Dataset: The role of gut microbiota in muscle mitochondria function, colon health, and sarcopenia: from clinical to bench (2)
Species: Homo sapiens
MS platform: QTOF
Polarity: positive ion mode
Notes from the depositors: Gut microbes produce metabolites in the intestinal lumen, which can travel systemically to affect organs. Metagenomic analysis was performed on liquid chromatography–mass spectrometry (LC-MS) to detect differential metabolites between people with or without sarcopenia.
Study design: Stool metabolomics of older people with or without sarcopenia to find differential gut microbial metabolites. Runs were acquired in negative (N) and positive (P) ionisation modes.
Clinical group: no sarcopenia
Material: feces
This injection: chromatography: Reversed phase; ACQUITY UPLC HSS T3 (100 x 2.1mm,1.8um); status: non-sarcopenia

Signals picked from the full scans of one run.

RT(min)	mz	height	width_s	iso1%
1.33	99.0	3.6e4	6	-
1.33	244.2	1.5e4	3	11
1.34	145.1	2.8e3	13	-
1.34	159.0	2.6e3	7	-
1.34	241.1	1.8e3	4	-
1.36	182.1	2.2e3	3	-
1.36	146.1	2.0e3	5	-
1.38	922.0	1.8e5	16	-
1.38	112.1	2.0e3	2	-
1.40	159.1	7.1e3	1	-
1.41	182.1	3.7e4	3	1
1.41	137.0	1.2e4	2	-
1.41	268.2	1.1e4	5	13
1.41	182.1	5.5e3	5	7
1.42	159.1	5.7e3	4	-
1.43	217.2	5.2e3	4	11
1.43	112.1	3.3e3	2	-
1.43	86.1	2.9e3	5	-
1.44	158.1	3.9e3	4	-
1.44	225.1	2.6e3	4	17
1.45	183.1	8.5e3	2	-
1.45	203.1	3.7e3	4	10
1.45	185.1	3.1e3	4	21
1.47	434.2	3.7e4	7	13
1.49	182.1	2.2e5	5	6
1.49	95.1	1.9e4	6	4
1.49	112.1	1.4e4	6	5
1.49	152.1	5.4e3	5	-
1.49	164.1	2.0e3	6	-
1.50	99.0	4.6e4	6	-
1.50	124.0	2.8e3	105	-
1.51	210.2	2.4e3	4	-
1.52	160.1	6.0e3	2	-
1.55	190.9	2.1e3	4	-
1.56	160.1	5.9e3	4	-
1.57	922.0	1.8e5	84	-
1.57	99.0	4.7e4	4	-
1.62	382.1	4.0e3	4	17
1.62	159.1	3.1e3	3	-
1.62	160.1	4.9e3	9	-
1.63	180.1	4.6e3	6	9
1.63	150.1	2.5e3	3	-
1.64	99.0	5.1e4	4	2
1.64	114.9	8.1e3	66	5
1.64	140.0	5.9e3	106	14
1.64	157.0	3.4e3	61	20
1.64	101.9	2.2e3	137	-
1.65	215.0	2.6e3	62	-
1.66	174.0	1.2e4	61	-
1.66	199.1	3.9e3	3	25
1.66	72.9	3.6e3	66	-
1.67	99.0	5.1e4	10	-
1.67	156.0	4.8e3	89	-
1.67	151.1	2.4e3	5	-
1.67	232.1	2.3e3	7	16
1.67	260.2	1.9e3	6	15
1.69	203.1	3.7e3	3	-
1.70	268.1	2.7e4	4	9
1.70	136.1	5.4e3	3	-
1.71	268.1	2.7e4	4	9
1.71	224.1	2.4e3	4	-
1.72	171.0	4.3e3	5	8
1.72	246.0	2.0e3	5	-
1.72	189.1	2.8e3	5	14
1.72	132.1	2.1e3	6	-
1.74	233.1	3.6e3	5	20
1.77	159.0	3.3e3	47	-
1.78	103.1	1.9e3	4	-
1.79	173.2	3.0e5	3	6
1.79	86.1	2.1e4	5	4
1.79	156.1	9.6e3	5	10
1.80	252.1	1.0e4	4	12
1.80	136.1	6.2e3	4	6
1.81	120.1	1.1e5	3	5
1.81	166.1	8.4e4	2	5
1.81	103.1	9.1e3	3	7
1.81	131.0	3.6e3	3	-
1.81	264.1	2.7e3	3	-
1.81	107.0	2.4e3	3	-
1.81	77.0	2.2e3	4	-
1.82	170.1	4.0e3	5	9
1.84	99.0	4.7e4	4	-
1.86	189.1	2.3e3	4	12
1.87	127.1	5.1e3	3	-
1.87	233.1	3.0e3	4	-
1.87	160.1	1.9e3	4	-
1.88	203.1	2.2e3	4	-
1.89	169.1	2.8e3	3	-
1.92	99.0	4.8e4	4	-
1.92	255.1	4.3e3	3	12
1.93	238.1	8.8e3	3	12
1.93	277.1	4.9e3	3	14
1.95	213.1	4.8e3	2	-
1.96	100.1	5.1e4	7	4
1.97	217.2	2.3e3	2	-
1.97	239.1	2.0e3	3	-
1.98	99.0	4.3e4	3	-
1.98	196.1	3.4e3	2	9
1.98	231.2	2.3e3	1	-
1.99	471.2	2.1e3	3	21
2.01	231.2	7.5e3	3	15
2.02	217.1	5.4e3	3	8
2.02	160.1	4.4e3	3	-
2.02	195.1	2.6e3	3	-
2.02	210.2	1.9e3	3	-
2.03	99.0	3.9e4	2	-
2.03	182.1	8.8e3	3	7
2.03	186.1	4.2e3	3	9
2.03	238.2	2.4e3	3	-
2.03	171.0	2.1e3	4	-
2.04	220.1	1.3e4	2	9
2.05	196.1	2.8e3	3	-
2.06	242.1	6.8e3	3	8
2.06	273.2	3.6e3	2	12
2.06	146.1	2.2e3	3	-
2.06	203.2	5.1e3	4	-
2.07	99.0	4.4e4	2	-
2.11	295.2	3.2e3	3	22
2.11	99.0	4.6e4	4	-
2.11	312.2	4.4e3	3	14
2.16	206.1	5.2e3	3	14
2.17	231.2	2.6e4	3	9
2.17	238.1	2.1e3	5	-
2.18	203.2	2.9e3	3	14
2.21	196.1	2.4e5	3	6
2.21	99.0	4.5e4	2	-
2.21	95.1	1.4e4	3	6
2.21	112.1	1.1e4	4	5
2.22	208.1	3.5e3	2	18
2.26	99.0	4.1e4	3	-
2.26	268.1	2.7e3	3	-
2.26	237.1	1.8e4	3	11
2.26	230.1	1.9e3	3	-
2.27	209.1	2.3e4	1	9
2.27	162.1	2.7e3	4	-
2.28	187.1	9.1e4	3	0
2.28	145.1	1.6e4	3	7
2.28	86.1	6.5e3	3	-
2.28	128.1	4.8e3	3	9
2.28	188.1	4.8e3	3	9
2.28	240.1	3.6e3	3	-
2.30	259.2	2.6e3	3	-
2.31	157.0	2.8e3	14	-
2.31	275.1	2.3e3	3	-
2.31	216.1	1.1e4	4	14
2.32	99.0	4.2e4	13	-
2.32	159.0	2.6e3	10	-
2.34	187.2	2.2e3	4	-
2.34	266.1	2.0e3	2	-
2.36	210.1	5.6e3	3	12
2.36	192.1	5.5e3	3	-
2.36	193.1	2.4e3	2	-
2.36	252.2	4.4e3	3	13
2.37	267.1	4.3e3	3	-
2.37	193.1	2.0e3	2	-
2.38	239.1	1.6e4	2	-
2.38	188.1	6.6e3	3	10
2.38	245.1	6.5e3	3	11
2.38	205.1	3.5e3	3	13
2.39	261.1	2.4e4	2	7
2.39	231.2	4.6e3	2	10
2.40	216.1	2.4e3	4	-
2.41	152.1	1.2e4	3	7
2.42	296.2	2.0e3	2	-
2.43	154.0	7.5e3	3	5
2.43	202.0	2.7e3	3	-
2.47	144.0	3.2e3	2	-
2.47	249.1	2.2e3	3	-
2.49	272.1	2.5e3	4	16
2.50	187.2	1.7e5	3	6
2.50	86.1	8.8e3	4	-
2.50	170.2	3.8e3	3	13
2.51	279.2	2.2e3	3	18
2.51	262.2	1.8e4	3	10
2.53	100.1	1.2e4	3	-
2.53	230.1	9.2e3	2	-
2.53	298.1	5.1e3	7	15
2.53	196.1	3.0e3	3	15
2.53	174.1	2.2e3	3	-
2.55	160.1	2.0e3	3	-
2.56	265.2	2.0e3	3	17
2.56	264.2	1.9e3	3	-
2.61	245.2	3.0e3	4	19
2.61	319.1	2.8e3	3	13
2.63	99.0	3.9e4	3	-
2.64	238.1	8.4e3	3	-
2.65	287.2	2.1e3	3	19
2.66	305.2	3.0e4	3	8
2.66	300.2	1.7e4	3	9
2.66	283.2	1.4e4	3	9
2.66	321.1	2.7e3	3	-
2.68	99.0	3.7e4	5	-
2.68	210.1	1.9e4	2	9
2.68	232.1	2.9e3	3	-
2.69	201.2	1.5e4	1	-
2.69	107.0	2.5e3	3	-
2.70	222.2	8.1e3	4	-
2.71	201.2	1.1e5	2	5
2.71	145.1	9.9e3	2	7
2.71	86.1	5.6e3	3	-
